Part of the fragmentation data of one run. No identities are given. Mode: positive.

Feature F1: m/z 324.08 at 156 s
ProductMz	norm. int.
305.9919	1000
294.2898	636
314.9672	455
316.1904	454
278.2844	355
280.9329	323
291.9365	294
321.2929	286
233.8148	259
311.9647	237
309.9612	234
270.8462	170
268.0756	164
179.2303	142

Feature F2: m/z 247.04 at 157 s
ProductMz	norm. int.
189.1215	1000
228.7876	985
232.7392	945
238.1173	854
188.0809	690
229.7349	653
120.0742	577
203.1403	563
240.1734	550
187.2264	468
190.8957	439
101.1263	416
198.1855	396
105.8716	375

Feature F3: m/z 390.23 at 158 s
ProductMz	norm. int.
372.1995	1000
380.7805	469
247.0747	418
353.9237	398
371.4503	381
343.9995	243
241.8007	215
381.6808	191
136.1408	190
387.7556	158
366.6540	142
246.2232	124
316.3003	123
144.0434	121

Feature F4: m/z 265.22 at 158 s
ProductMz	norm. int.
206.1248	1000
160.0595	712
177.9811	611
132.0961	522
164.0319	237
105.0881	201
137.1784	194
130.8994	176
102.9829	132
128.9207	55
219.1732	54

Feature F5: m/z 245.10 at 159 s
ProductMz	norm. int.
216.9177	1000
216.0811	194
197.2387	141
200.2320	140
212.7810	118
186.2011	116
225.0712	114
174.7862	111
213.9627	83
242.2347	76
199.0199	74
239.8935	70
177.1550	67
217.8838	58

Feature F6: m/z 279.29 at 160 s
ProductMz	norm. int.
220.0286	1000
174.0197	869
192.1886	591
105.0541	300
130.9750	169
146.0594	161
178.0813	146
233.1497	101
103.1176	96
147.0528	87
219.2087	84
202.1836	60
87.9417	42

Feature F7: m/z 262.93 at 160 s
ProductMz	norm. int.
116.1172	1000
244.9796	434
225.8428	179
204.9951	178
246.0087	176
217.1564	174
189.0542	149
246.7635	145
227.2596	141
253.9592	92
177.0215	91
121.8669	85
145.8326	69
197.0616	54

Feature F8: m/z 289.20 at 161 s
ProductMz	norm. int.
274.0433	1000
230.0766	855
144.1609	246
186.0597	215
273.3058	166
270.8138	145
243.1204	61
266.2226	44
221.1883	41

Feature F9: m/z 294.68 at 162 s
ProductMz	norm. int.
276.2334	1000
233.9669	818
266.3195	523
285.2148	461
267.1759	438
264.1030	299
271.1109	249
136.0997	207
286.1372	200
257.8679	191
247.0211	150
287.8606	146
91.0194	141
216.1783	139

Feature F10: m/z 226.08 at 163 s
ProductMz	norm. int.
123.0771	1000
112.1014	886
182.0514	839
184.0690	451
208.0055	310
167.1820	222
110.0055	97
180.1818	84
169.9803	43

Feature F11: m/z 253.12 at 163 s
ProductMz	norm. int.
202.9873	1000
147.0145	355
238.9123	344
207.2157	344
224.9530	309
235.2726	261
123.0644	259
215.9640	256
211.1161	215
215.0370	212
137.0048	186
197.2092	160
193.0941	139
179.0068	116

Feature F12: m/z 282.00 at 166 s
ProductMz	norm. int.
180.1483	1000
134.0727	339
264.0331	182
221.9869	61
269.9911	51
221.2430	47

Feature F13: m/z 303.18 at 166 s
ProductMz	norm. int.
157.9760	1000
144.0401	588
288.1410	291
294.0554	217
147.9942	129
256.8347	117
285.3326	116
244.0799	107
256.0716	97
239.7957	64
130.0704	57
159.1066	51
296.0114	51
272.2059	48

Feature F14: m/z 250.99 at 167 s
ProductMz	norm. int.
233.0077	1000
239.2518	726
149.0536	456
152.9571	442
165.0677	433
144.0220	426
236.9663	386
236.2048	324
222.9228	294
205.2630	277
242.0645	232
89.1193	229
209.2144	195
174.1351	190

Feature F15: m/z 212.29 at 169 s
ProductMz	norm. int.
193.9962	1000
125.1430	744
183.9998	561
142.1697	352
148.0609	254
170.0797	201
165.9902	169
161.0632	157
152.0184	141
192.8125	125
144.0263	124
107.0315	100
191.0186	95
156.1741	92

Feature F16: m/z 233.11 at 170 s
ProductMz	norm. int.
209.1753	1000
220.1969	629
214.9688	571
167.0273	456
175.0198	448
222.1758	435
128.9814	394
204.8819	358
187.1763	309
207.8555	262
135.0454	258
120.0074	221
168.8760	190
151.0507	154

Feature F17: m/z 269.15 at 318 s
ProductMz	norm. int.
251.1902	1000
218.8925	156
177.1336	124
145.1644	112
159.1747	72
179.1651	56
141.0764	47
133.0663	44
157.1000	42
151.1806	41

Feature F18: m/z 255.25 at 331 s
ProductMz	norm. int.
205.0492	1000
149.1117	698
109.0630	225
95.0096	176
135.0810	135
123.0017	54

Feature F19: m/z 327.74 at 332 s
ProductMz	norm. int.
233.2362	1000
190.9904	742
228.0246	561
318.0149	390
153.0593	310
151.8165	262
303.8525	212
238.0628	191
212.1023	161
233.9979	133
155.0879	126
281.1909	118
184.0850	113
193.9041	109

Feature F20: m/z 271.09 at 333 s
ProductMz	norm. int.
253.0259	1000
202.9586	610
242.9648	464
220.9505	304
263.2652	297
214.0141	281
201.8552	276
229.1364	270
133.0190	235
159.1092	187
198.2389	182
260.7335	168
142.9906	80
193.9857	78

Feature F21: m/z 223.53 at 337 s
ProductMz	norm. int.
205.1089	1000
180.0183	312
163.0906	202
176.8144	201
139.0240	190
199.7690	176
148.9693	171
168.1124	159
207.0980	144
123.0536	143
145.1830	131
151.1343	129
159.1282	128
138.0227	90

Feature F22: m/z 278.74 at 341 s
ProductMz	norm. int.
251.1757	1000
213.2126	677
174.1739	413
219.2367	380
261.2363	327
250.0229	256
149.9819	171
260.0948	155
199.1396	130
237.3010	126
178.0253	108
204.1687	103
202.9164	96
115.9356	52

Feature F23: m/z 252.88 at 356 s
ProductMz	norm. int.
203.1450	1000
174.8221	160
236.3008	137
154.8425	133
193.1453	128
225.0545	123
146.8996	115
182.0127	104
119.0782	104
137.1824	104
235.2926	87
112.0953	70
216.8990	58
79.8782	55

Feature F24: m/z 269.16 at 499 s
ProductMz	norm. int.
250.8970	1000
219.2085	215
201.1456	133
194.9550	51
217.1038	49
226.7508	49
184.9901	48
169.0735	45
199.1114	41

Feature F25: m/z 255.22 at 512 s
ProductMz	norm. int.
205.0519	1000
149.0697	777
95.0386	193
135.1059	149
123.1126	87
121.0643	78

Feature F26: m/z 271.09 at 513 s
ProductMz	norm. int.
242.9965	1000
220.7680	993
157.1350	790
235.0004	751
182.8873	684
203.0704	647
251.1143	521
156.1149	516
170.9727	310
105.0060	308
133.1518	299
118.9272	251
109.1113	239
177.1385	239

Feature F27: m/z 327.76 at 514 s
ProductMz	norm. int.
234.0715	1000
292.1594	771
191.1682	430
243.7793	265
311.0203	164
132.1503	125
156.0638	66
152.0992	56
158.9992	51

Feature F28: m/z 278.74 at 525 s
ProductMz	norm. int.
260.0643	1000
218.7568	865
251.2870	523
260.7484	465
103.9072	438
230.9627	379
196.9894	376
187.9321	356
263.7434	253
137.1794	192
193.0677	187
135.9790	132
235.7774	110
246.2124	57

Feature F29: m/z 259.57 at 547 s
ProductMz	norm. int.
241.0474	1000
230.8511	254
134.0765	217
199.9826	193
202.9485	178
199.0540	145
111.0895	116
90.8694	106
93.0812	102
250.8083	96
113.8479	92
170.0323	91
175.1980	69
198.0752	63

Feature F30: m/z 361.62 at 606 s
ProductMz	norm. int.
343.0690	1000
332.9641	849
296.9819	834
305.0760	515
164.1063	492
219.1595	445
328.9445	366
344.0505	297
129.0572	214
239.1441	185
315.2066	171
325.2744	154
249.7754	146
129.8496	144

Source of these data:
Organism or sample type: Okeania lorea
Instrument: LTQ Advantage Max spectrometer
Study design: Cyanobacterial samples identified as Okeania lorea were analysed by LC-MS/MS for GNPS molecular networking.
Run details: method: LTQ Advantage Max
Study: Cyanobacteria, Okeania lorea
